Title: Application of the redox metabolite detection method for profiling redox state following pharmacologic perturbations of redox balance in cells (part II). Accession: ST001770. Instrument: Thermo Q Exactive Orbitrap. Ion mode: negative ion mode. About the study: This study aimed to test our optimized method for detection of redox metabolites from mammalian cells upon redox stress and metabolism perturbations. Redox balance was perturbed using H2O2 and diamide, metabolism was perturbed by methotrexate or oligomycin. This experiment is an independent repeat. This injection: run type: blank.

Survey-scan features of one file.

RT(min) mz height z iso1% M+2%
11.17 96.978 3.8e4 - - -
11.21 156.943 3.1e5 - - -
11.21 96.970 2.2e5 - - -
11.35 296.883 3.2e4 - - -
11.39 133.014 4.8e4 - - -
11.43 122.968 3.0e5 - - -
11.46 90.971 3.1e5 - - -
11.61 120.972 1.2e5 - - -
11.64 115.076 2.8e5 - - -
11.72 121.030 1.1e6 - - -
11.75 91.022 5.9e5 - - -
11.75 96.977 3.3e4 - - -
11.79 101.061 1.7e5 - - -
11.79 276.901 5.4e4 - - -
11.86 100.986 2.6e5 - - -
11.94 94.993 4.1e5 - - -
11.97 122.968 2.2e5 - - -
12.05 91.022 5.8e5 - - -
12.08 96.960 2.6e5 - - -
12.08 118.942 1.5e5 - - -
12.12 116.929 2.2e5 - - -
12.12 158.935 9.7e4 - - -
12.12 224.907 6.6e4 - - -
12.12 88.988 3.9e4 - - -
12.19 94.993 4.3e5 - - -
12.27 115.076 3.0e5 - - -
12.30 121.030 9.8e5 - - -
12.34 90.971 3.0e5 - - -
12.34 111.009 3.3e4 - - -
12.37 194.082 3.7e4 - - -
12.41 78.959 8.9e4 - - -
12.45 216.935 4.0e4 - - -
12.45 225.150 3.3e4 - - -
12.52 121.030 9.3e5 - - -
12.52 94.993 4.8e5 - - -
12.52 96.970 4.0e5 - - -
12.59 280.874 4.3e4 - - -
12.67 73.030 3.3e5 - - -
12.67 78.959 8.3e4 - - -
12.70 264.908 5.9e4 - - -
12.78 192.920 9.1e4 - - -
12.78 258.891 5.4e4 - - -
12.85 198.924 3.8e4 - - -
12.85 96.977 3.7e4 - - -
12.89 96.970 4.4e5 - - -
12.89 224.916 1.1e5 - - -
12.92 94.993 6.3e5 - - -
12.96 84.009 1.3e5 - - -
13.07 78.959 1.0e5 - - -
13.07 234.872 4.0e4 - - -
13.10 91.022 6.0e5 1 3 -
13.14 96.970 4.9e5 - - -
13.14 115.076 3.3e5 - - -
13.14 162.894 3.4e4 - - -
13.18 90.971 2.7e5 - - -
13.18 240.871 8.1e4 - - -
13.18 237.871 5.3e4 - - -
13.18 238.870 5.0e4 - - -
13.18 220.900 3.9e4 - - -
13.18 236.871 3.3e4 - - -
13.25 94.993 6.7e5 - - -
13.25 73.030 3.2e5 - - -
13.25 158.944 1.2e5 - - -
13.32 121.030 9.1e5 - - -
13.32 248.973 3.6e4 - - -
13.36 278.890 3.5e4 - - -
13.47 78.959 1.2e5 - - -
13.51 216.929 7.5e4 - - -
13.54 118.952 8.5e4 - - -
13.54 136.950 5.5e4 - - -
13.54 378.850 3.5e4 - - -
13.58 94.981 7.6e5 - - -
13.62 121.030 8.3e5 - - -
13.62 116.929 2.5e5 - - -
13.69 91.022 5.4e5 - - -
13.69 282.252 3.5e4 - - -
13.73 152.927 7.1e4 - - -
13.76 113.024 3.6e4 - - -
13.80 96.970 5.4e5 - - -
13.80 159.103 3.4e4 - - -
13.94 94.981 7.3e5 - - -
13.94 116.929 2.3e5 - - -
14.02 254.919 1.7e5 - - -
14.07 356.868 5.5e4 - - -
14.09 73.030 3.2e5 - - -
14.20 94.993 9.5e5 - - -
14.20 116.929 2.7e5 - - -
14.24 91.022 5.9e5 - - -
14.27 78.959 1.3e5 - - -
14.31 94.993 9.7e5 - - -
14.38 195.906 4.3e4 - - -
14.42 96.970 5.2e5 - - -
14.46 116.929 2.7e5 - - -
14.56 94.993 1.0e6 - - -
14.56 78.959 1.1e5 - - -
14.60 294.912 4.7e4 - - -
14.71 330.914 3.5e4 - - -
14.75 91.022 5.6e5 - - -
14.78 174.947 3.5e4 - - -
14.82 152.984 5.4e4 - - -
14.82 256.909 4.9e4 - - -
14.82 296.901 4.4e4 - - -
15.08 73.030 3.0e5 1 4 -
15.19 121.030 5.0e5 - - -
15.19 120.972 3.7e5 - - -
15.20 250.948 2.5e5 - - -
15.22 94.981 6.3e5 - - -
15.29 94.993 1.3e6 - - -
15.33 96.970 5.0e5 - - -
15.37 120.972 3.8e5 - - -
15.40 94.981 5.9e5 - - -
15.44 100.986 2.1e5 - - -
15.48 91.022 5.2e5 - - -
15.48 352.896 6.5e4 - - -
15.48 196.929 3.3e4 - - -
15.59 94.993 1.4e6 - - -
15.62 91.022 5.8e5 - - -
15.77 96.970 4.8e5 - - -
15.77 116.929 2.2e5 - - -
15.77 234.933 3.4e4 - - -
15.81 156.949 1.9e5 - - -
15.84 120.972 4.5e5 - - -
15.84 73.030 3.1e5 - - -
15.92 94.993 1.5e6 - - -
15.92 91.022 5.8e5 - - -
15.92 100.986 2.1e5 - - -
15.92 101.061 1.6e5 - - -
15.99 120.972 4.5e5 - - -
16.02 96.970 4.6e5 - - -
16.13 196.941 9.0e4 - - -
16.21 121.030 4.8e5 - - -
16.24 278.903 4.2e4 - - -
16.28 120.972 4.6e5 - - -
16.32 94.993 1.6e6 - - -
16.32 156.949 2.1e5 - - -
16.39 121.030 5.0e5 - - -
16.39 73.030 3.0e5 - - -
16.39 116.929 2.2e5 - - -
16.39 192.976 4.0e4 - - -
16.39 216.916 3.6e4 - - -
16.50 118.009 7.7e4 - - -
16.54 234.926 9.9e4 - - -
16.57 94.981 5.4e5 - - -
16.57 159.066 3.4e4 - - -
16.61 118.009 7.1e4 - - -
16.61 256.921 6.2e4 - - -
16.65 334.885 3.6e4 - - -
16.68 292.917 7.7e4 - - -
16.75 232.950 1.2e5 - - -
16.86 234.939 4.2e4 - - -
16.90 96.970 4.1e5 - - -
16.94 94.981 5.3e5 - - -
16.94 120.972 4.9e5 - - -
16.94 172.970 3.7e5 - - -
16.97 91.022 5.4e5 - - -
16.97 248.973 3.8e4 - - -
17.01 228.940 5.6e4 - - -
17.05 73.029 2.8e5 - - -
17.05 332.910 4.9e4 - - -
17.08 251.947 3.6e4 - - -
17.16 94.993 1.7e6 - - -
17.16 154.960 2.4e5 - - -
17.19 91.022 5.5e5 - - -
17.19 214.939 4.2e4 - - -
17.27 168.961 1.2e5 - - -
17.34 154.972 4.1e5 - - -
17.34 232.962 6.2e4 - - -
17.38 116.929 2.6e5 - - -
17.38 274.919 9.5e4 - - -
17.45 276.908 3.4e4 - - -
17.48 94.981 4.9e5 - - -
17.52 120.972 5.0e5 - - -
17.52 73.030 2.9e5 - - -
17.52 115.076 2.9e5 - - -
17.52 254.932 1.1e5 - - -
17.52 220.944 4.0e4 - - -
17.59 94.981 4.5e5 - - -
17.59 212.963 3.7e4 - - -
17.70 94.993 1.8e6 - - -
17.70 121.030 4.6e5 - - -
17.78 314.911 5.5e4 - - -
17.78 272.942 4.0e4 - - -
17.81 196.929 3.7e4 - - -
17.85 100.986 2.4e5 - - -
17.89 120.972 5.4e5 - - -
17.89 254.944 1.0e5 - - -
17.92 252.955 3.8e4 - - -
18.00 91.022 5.9e5 - - -
18.00 94.981 4.9e5 - - -
18.00 268.933 4.2e4 - - -
18.03 96.970 3.6e5 - - -
18.21 120.972 5.5e5 - - -
18.25 94.981 4.7e5 - - -
18.36 121.029 4.4e5 - - -
18.40 100.986 3.2e5 - - -
18.40 156.908 3.1e5 1 20 32
18.40 160.910 1.0e5 - - -
18.47 276.914 3.2e4 - - -
18.51 91.022 5.3e5 - - -
18.58 94.981 4.7e5 - - -
18.62 94.993 1.8e6 - - -
18.62 120.972 5.1e5 - - -
18.69 94.981 4.8e5 - - -
18.73 121.029 4.4e5 - - -
18.73 73.029 2.9e5 - - -
18.73 354.904 3.2e4 - - -
18.76 91.022 5.5e5 - - -
18.76 336.881 3.4e4 - - -
18.87 94.981 4.8e5 - - -
18.91 120.972 5.6e5 - - -
18.91 122.968 2.4e5 - - -
19.00 316.894 3.6e4 - - -
19.02 300.929 9.2e4 - - -
19.05 279.233 1.2e5 - - -
19.05 281.249 1.2e5 1 21 -
19.05 184.968 6.1e4 - - -
19.05 221.155 3.2e4 - - -
19.09 91.022 5.9e5 1 4 -
19.09 73.030 2.9e5 - - -
19.09 264.908 6.4e4 - - -
19.09 262.908 5.5e4 - - -
19.09 146.966 3.9e4 - - -
19.09 394.851 3.7e4 - - -
19.09 360.896 3.2e4 - - -
19.11 312.915 4.6e4 - - -
19.13 188.939 5.9e5 - - -
19.13 228.932 5.5e5 1 3 -
19.13 266.929 3.8e5 - - -
19.13 294.904 2.5e5 1 5 -
19.13 134.986 2.3e5 - - -
19.13 116.929 2.1e5 - - -
19.13 206.950 1.4e5 - - -
19.13 400.868 1.4e5 1 9 -
19.13 222.915 1.0e5 - - -
19.13 332.901 8.9e4 - - -
19.13 366.901 8.6e4 - - -
19.13 240.950 8.2e4 - - -
19.13 268.924 5.3e4 - - -
19.13 432.873 5.1e4 - - -
19.13 246.930 5.0e4 - - -
19.13 366.889 5.0e4 - - -
19.13 324.888 3.5e4 - - -
19.15 334.897 1.9e5 - - -
19.15 372.894 1.9e5 - - -
19.15 478.858 7.4e4 - - -
19.15 440.861 6.1e4 - - -
19.16 100.986 8.7e5 - - -
19.16 122.968 4.8e5 - - -
19.16 162.960 2.6e5 - - -
19.16 140.978 1.4e5 - - -
19.16 224.916 1.0e5 - - -
19.16 144.976 8.8e4 - - -
19.16 438.866 8.4e4 - - -
19.16 166.958 7.7e4 - - -
19.16 328.880 6.8e4 - - -
19.16 412.886 4.8e4 - - -
19.16 370.873 4.5e4 - - -
19.16 506.832 4.1e4 - - -
19.16 346.915 3.7e4 - - -
19.16 434.844 3.7e4 - - -
19.16 280.942 3.6e4 - - -
19.16 318.895 3.2e4 - - -
19.24 94.981 4.8e5 - - -
19.24 306.922 2.2e5 - - -
19.24 340.910 3.5e4 - - -
19.27 344.920 6.1e4 - - -
19.27 304.901 3.5e4 - - -
19.29 390.860 3.6e4 - - -
19.31 300.917 7.0e4 - - -
19.31 302.906 4.5e4 - - -
19.35 120.972 5.6e5 - - -
19.46 94.993 1.8e6 - - -
19.46 96.970 3.0e5 - - -
19.46 276.901 5.0e4 - - -
19.46 316.907 3.8e4 - - -
19.46 236.934 3.4e4 - - -
19.49 121.030 4.2e5 - - -
19.53 340.898 3.2e4 - - -
19.64 96.970 3.0e5 - - -
19.75 94.993 1.9e6 - - -
19.82 116.960 4.3e4 - - -
19.89 204.913 4.6e4 - - -
19.97 120.972 5.6e5 - - -
19.97 91.022 5.6e5 - - -
20.00 94.981 4.6e5 - - -
20.04 115.076 2.9e5 - - -
20.11 96.970 3.0e5 - - -
20.30 91.022 5.4e5 - - -
20.30 73.030 2.7e5 - - -
20.44 94.993 1.8e6 - - -
20.44 94.981 4.4e5 - - -
20.44 73.030 3.0e5 - - -
20.51 100.986 2.9e5 - - -
20.62 94.981 4.6e5 - - -
20.62 73.029 2.6e5 1 5 -
20.66 91.022 6.3e5 - - -
20.73 120.972 5.5e5 - - -
20.81 220.944 3.8e4 - - -
